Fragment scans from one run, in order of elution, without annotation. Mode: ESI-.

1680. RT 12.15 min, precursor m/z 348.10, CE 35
304.95 60
304.03 977
302.96 61
290.88 219
278.96 32
208.13 42
207.03 999

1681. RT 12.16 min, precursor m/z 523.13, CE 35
478.88 999
477.97 95
476.94 185
476.01 46
475.27 43
466.90 105
465.89 31
464.77 332
456.08 37
438.91 118
359.06 51
328.01 32
306.51 31
221.84 45

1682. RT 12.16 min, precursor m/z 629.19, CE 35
612.03 71
610.99 184
584.65 46
583.37 102
582.18 71
545.90 38
515.04 200
514.10 999
513.10 348
509.19 60
495.11 31
470.22 47
466.49 57
465.13 78
449.25 34
393.21 53

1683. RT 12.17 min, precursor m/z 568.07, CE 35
549.17 37
546.33 38
522.83 87
521.84 215
520.95 165
508.89 72
500.97 67
484.78 45
478.73 44
415.92 58
404.87 104
403.14 35
387.16 31
347.84 999
306.14 53
304.05 217
218.96 81
207.01 131

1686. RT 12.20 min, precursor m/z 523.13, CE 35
505.79 34
479.86 53
478.93 999
478.00 83
477.02 300
475.83 132
466.95 278
466.02 91
464.79 266
455.88 68
437.84 38
431.85 33
403.25 33
359.18 79
328.08 38
306.01 37
254.03 32

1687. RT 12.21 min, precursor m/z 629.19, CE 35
612.03 35
611.09 242
583.71 96
582.84 125
560.62 46
515.03 286
514.01 999
513.03 419
509.31 37
496.21 30
495.16 62
470.22 36
468.15 44
466.88 96
465.05 76
393.18 50
287.10 36

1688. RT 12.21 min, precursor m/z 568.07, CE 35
551.02 51
549.95 70
522.92 206
521.82 248
520.88 147
510.94 31
498.83 47
483.93 37
482.73 34
476.93 39
457.02 43
404.90 68
386.86 42
348.82 31
347.88 999
345.98 33
344.97 34
322.84 35
306.04 43
304.02 256
302.55 36
218.94 64
206.97 231

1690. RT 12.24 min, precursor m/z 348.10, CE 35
305.02 70
304.04 999
302.98 32
290.80 228
278.86 31
208.05 44
206.95 954

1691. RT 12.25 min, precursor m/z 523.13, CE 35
504.63 45
479.80 57
478.85 999
476.96 186
476.13 91
466.85 224
465.88 100
464.86 358
463.99 66
455.67 72
454.05 33
436.48 46
431.84 41
359.20 78

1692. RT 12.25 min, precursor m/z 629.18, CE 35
612.00 42
610.98 235
583.88 74
582.70 59
581.85 35
515.17 201
514.09 999
513.07 381
509.00 42
495.22 36
469.95 38
468.14 38
467.04 89
466.08 37
465.10 67
394.12 33
393.07 65

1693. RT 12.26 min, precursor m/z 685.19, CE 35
667.98 274
666.91 999
654.93 47
647.91 56
641.84 63
640.81 45
638.72 233
637.85 212
625.94 211
625.06 656
616.81 52
600.39 53
594.09 60
566.01 39
554.60 38
540.01 99
539.02 593
530.77 36
519.14 45
497.32 42
480.02 135
479.06 310
463.13 45
370.05 38
335.22 60
328.04 37
321.07 70
302.91 145

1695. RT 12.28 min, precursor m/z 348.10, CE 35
305.07 77
303.97 999
290.86 233
278.90 36
208.13 55
206.93 990

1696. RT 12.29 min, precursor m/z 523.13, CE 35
503.43 33
478.86 999
477.82 121
476.92 204
476.07 46
475.32 68
466.76 270
464.79 323
462.84 33
455.58 94
454.79 52
439.49 39
438.63 35
359.17 35
280.89 51
254.00 31

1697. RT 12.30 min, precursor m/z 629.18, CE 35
612.03 61
611.15 169
583.30 72
581.90 50
515.08 200
514.11 999
513.15 491
508.98 80
470.13 48
466.91 69
464.93 77
448.92 41
393.14 86

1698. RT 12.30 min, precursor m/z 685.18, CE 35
667.97 171
666.96 999
666.29 235
645.23 104
641.12 46
640.20 49
639.03 101
638.00 129
636.99 60
626.18 137
624.94 388
615.50 36
609.22 37
606.91 37
603.20 36
599.83 41
567.28 39
565.03 46
548.68 35
540.16 146
539.12 742
496.59 42
480.20 40
478.98 536
457.63 31
320.78 56
302.83 47

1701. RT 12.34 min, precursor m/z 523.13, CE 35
504.77 44
503.09 33
479.95 43
478.97 999
477.86 76
476.87 180
475.99 146
466.94 329
465.91 129
464.76 382
455.68 37
454.73 52
449.22 35
440.00 38
438.60 55
434.03 42
432.00 68
381.94 33
359.12 84

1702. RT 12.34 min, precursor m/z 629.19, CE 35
612.11 43
611.09 248
584.74 31
583.71 42
582.80 63
545.91 30
515.23 205
514.09 999
513.05 408
509.17 36
466.91 50
465.02 44
393.02 64

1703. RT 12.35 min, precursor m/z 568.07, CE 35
548.21 52
533.85 33
524.12 52
523.02 120
521.90 210
520.86 53
500.20 70
498.58 43
487.22 46
484.84 44
477.64 31
448.23 31
446.93 32
347.82 999
305.90 34
303.98 219
218.82 95
206.92 220

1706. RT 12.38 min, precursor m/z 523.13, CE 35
505.06 39
504.42 53
479.90 61
478.93 999
477.95 238
476.92 240
475.92 65
466.88 303
465.78 68
464.81 395
455.94 38
454.95 120
438.93 117
409.82 36
392.13 33
360.05 51
359.22 33
279.01 39
253.99 39

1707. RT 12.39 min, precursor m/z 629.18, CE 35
612.18 62
611.12 253
583.66 58
582.64 60
581.79 35
515.16 172
514.10 999
513.05 512
509.12 67
494.91 37
470.00 40
467.16 56
465.04 45
448.76 53
393.06 53
286.98 47

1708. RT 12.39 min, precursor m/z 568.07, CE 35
544.69 36
522.95 75
521.89 195
520.82 141
510.84 31
509.03 45
506.66 39
500.96 36
499.94 70
498.70 96
485.83 32
484.68 48
483.77 39
431.90 41
416.03 52
348.80 95
347.83 999
346.04 55
306.34 61
304.08 148
206.95 246

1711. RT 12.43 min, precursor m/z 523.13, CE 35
504.99 66
487.66 33
486.09 60
483.97 51
479.87 106
478.97 999
477.79 137
476.86 288
475.80 174
466.85 341
465.70 177
464.75 341
462.82 46
455.85 82
453.76 62
439.96 40
439.25 34
434.12 51
432.46 34
360.95 34
359.02 82
280.65 67

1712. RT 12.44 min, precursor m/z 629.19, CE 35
612.22 85
610.97 228
582.85 132
581.85 64
560.14 32
515.11 183
514.09 999
513.03 577
509.00 74
495.06 62
467.18 52
466.05 52
465.17 54
393.14 87
286.94 37

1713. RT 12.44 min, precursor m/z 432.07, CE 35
414.01 50
388.15 32
386.79 41
384.92 42
364.82 46
348.83 57
347.88 100
307.07 139
305.94 999
303.97 260
288.00 49
286.03 48
272.11 89
206.98 35
158.98 84

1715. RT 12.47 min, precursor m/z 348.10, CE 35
305.08 75
304.03 994
303.16 48
290.87 260
279.06 52
208.00 59
206.90 999

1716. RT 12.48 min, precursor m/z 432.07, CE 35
413.96 54
364.93 43
348.85 61
347.71 100
307.05 151
306.01 999
304.11 299
288.02 52
286.02 68
272.03 140
159.02 98

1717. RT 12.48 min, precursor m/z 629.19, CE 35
612.16 42
611.09 213
583.90 71
582.92 81
515.17 264
514.12 999
513.12 520
509.09 53
466.98 30
465.10 46
393.05 83
377.11 48

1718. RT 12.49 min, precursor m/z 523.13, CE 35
505.98 38
504.96 62
504.10 114
503.19 43
478.96 999
477.97 275
476.92 577
475.77 300
466.87 367
465.85 187
464.79 697
461.09 35
455.82 109
454.58 90
453.85 38
452.54 45
440.33 63
438.91 88
438.00 65
433.35 41
431.83 42
426.17 51
359.17 64
341.08 36
335.07 61
325.07 56
279.02 62
254.32 37

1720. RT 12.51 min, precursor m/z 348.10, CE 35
305.18 59
304.05 999
290.83 262
279.00 33
208.08 44
206.92 992

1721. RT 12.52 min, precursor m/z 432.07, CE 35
413.93 54
384.89 45
364.81 49
348.89 57
347.74 83
306.96 140
306.00 999
305.15 68
304.04 265
288.01 62
286.04 40
272.03 107
158.95 125

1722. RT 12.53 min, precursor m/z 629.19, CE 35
612.18 66
611.03 160
583.85 58
582.88 76
581.88 48
515.20 161
514.07 999
513.04 473
508.97 30
495.06 55
470.21 52
466.96 40
465.16 78
393.10 67
231.15 33

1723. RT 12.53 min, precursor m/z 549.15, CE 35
503.94 48
502.85 42
501.72 40
340.97 999

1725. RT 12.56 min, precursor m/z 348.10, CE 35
305.09 54
304.02 999
290.88 235
279.00 48
208.03 31
206.95 932

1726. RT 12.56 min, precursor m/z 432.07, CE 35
414.02 77
387.00 44
385.02 33
364.74 79
363.71 43
348.92 83
347.92 156
307.09 127
306.00 999
304.16 311
288.12 50
286.09 66
271.94 118
271.00 52
207.00 48
191.01 44
158.91 132

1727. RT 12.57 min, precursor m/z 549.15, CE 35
504.01 34
502.94 40
501.92 48
342.12 77
340.98 999

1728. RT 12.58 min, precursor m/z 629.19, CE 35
611.08 261
583.22 51
582.19 54
545.85 46
515.16 134
514.09 999
513.04 429
509.93 30
509.07 40
495.05 35
470.01 37
465.10 41
392.98 83

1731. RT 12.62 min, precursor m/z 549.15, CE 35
504.78 52
502.99 86
502.13 53
464.75 38
342.08 74
341.01 999

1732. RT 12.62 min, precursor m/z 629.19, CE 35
612.13 60
610.98 282
583.77 62
582.93 48
582.17 60
543.67 31
515.06 187
514.11 999
513.05 421
509.02 72
494.90 64
467.86 30
467.02 36
465.10 43
393.16 56
261.23 35

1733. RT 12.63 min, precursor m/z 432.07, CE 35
415.13 46
413.90 95
413.07 34
389.12 49
386.91 165
386.03 53
384.90 120
372.97 55
364.77 175
364.09 69
362.74 115
349.02 197
347.93 407
347.23 98
340.55 39
307.07 94
306.06 999
304.03 388
303.38 40
288.06 71
286.12 64
272.01 157
271.07 74
269.99 48
254.08 40
206.97 205
191.02 136
158.85 55

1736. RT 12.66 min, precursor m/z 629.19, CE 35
612.10 38
611.13 148
584.83 36
583.71 31
582.88 77
515.04 190
514.04 999
513.07 404
509.06 70
495.05 69
470.27 52
464.98 40
393.00 77

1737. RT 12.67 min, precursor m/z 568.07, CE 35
550.95 58
523.75 44
522.82 53
521.71 236
520.68 83
511.04 42
508.90 39
501.06 45
499.72 40
484.77 85
483.09 31
476.75 32
348.93 55
347.89 999
346.05 36
345.17 65
306.08 62
304.09 143
207.01 185

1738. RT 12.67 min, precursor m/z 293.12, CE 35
275.07 320
274.04 55
264.76 51
250.02 106
248.92 76
248.00 49
247.07 163
224.87 91
223.85 194
218.92 338
205.06 55
204.10 52
191.04 104
178.88 101
164.01 51
163.04 223
160.99 97
156.88 190
149.05 72
142.94 346
131.00 484
118.95 853
114.07 57
112.95 999
100.97 443
95.06 70
88.88 420
84.99 43

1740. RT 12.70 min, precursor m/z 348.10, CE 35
305.07 65
304.03 984
303.06 47
290.91 232
278.98 47
208.10 33
206.94 999

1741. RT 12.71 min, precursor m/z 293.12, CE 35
275.89 56
275.14 627
260.04 39
249.02 45
248.02 59
247.07 77
246.15 47
234.92 44
225.11 43
223.98 51
219.82 48
218.83 116
191.14 43
179.00 103
162.93 139
161.91 42
161.03 119
148.96 127
142.91 385
132.16 69
130.97 586
119.98 44
119.03 633
112.98 999
100.99 497
97.10 41
88.95 412
86.82 42

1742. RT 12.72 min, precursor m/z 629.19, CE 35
612.16 64
611.08 195
609.67 37
583.89 48
582.82 108
581.91 60
580.95 34
567.11 35
545.81 39
544.53 31
515.01 261
514.05 999
513.03 600
509.16 74
495.04 41
470.03 41
467.98 41
467.10 64
466.05 33
465.06 65
393.13 82
365.80 36
359.13 45
287.04 32

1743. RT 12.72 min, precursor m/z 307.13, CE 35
289.96 33
289.01 106
287.95 69
272.03 98
261.96 47
261.00 50
254.02 82
238.62 36
222.85 62
221.95 42
172.08 34
171.06 409
161.10 66
136.04 89
134.98 999
128.09 50
127.02 262

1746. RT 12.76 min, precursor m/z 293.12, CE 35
276.04 58
275.14 790
250.21 35
247.06 61
224.94 31
223.99 30
218.80 65
178.98 84
161.02 58
149.04 51
144.16 51
143.01 252
132.07 55
131.07 739
125.05 39
118.91 702
113.84 75
112.89 999
106.87 31
100.98 572
88.99 401
84.95 35

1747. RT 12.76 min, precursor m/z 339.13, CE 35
294.98 44
294.08 78
293.11 999
291.92 32
282.84 91
280.89 211

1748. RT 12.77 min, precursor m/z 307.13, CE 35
289.01 97
288.09 64
272.05 94
261.87 45
260.92 47
253.98 56
246.15 31
222.92 56
221.98 48
220.78 46
170.97 386
161.02 102
136.07 85
135.01 999
128.00 62
127.05 226

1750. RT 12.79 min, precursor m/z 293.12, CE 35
276.12 84
275.15 610
218.93 68
179.01 105
162.95 37
160.99 93
148.96 87
143.00 239
131.03 730
124.97 39
120.05 34
118.99 730
113.95 34
112.94 999
100.96 518
88.88 567

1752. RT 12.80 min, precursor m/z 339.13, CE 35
293.98 78
293.04 999
282.89 35
280.91 135

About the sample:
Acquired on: Thermo Scientific LTQ FT
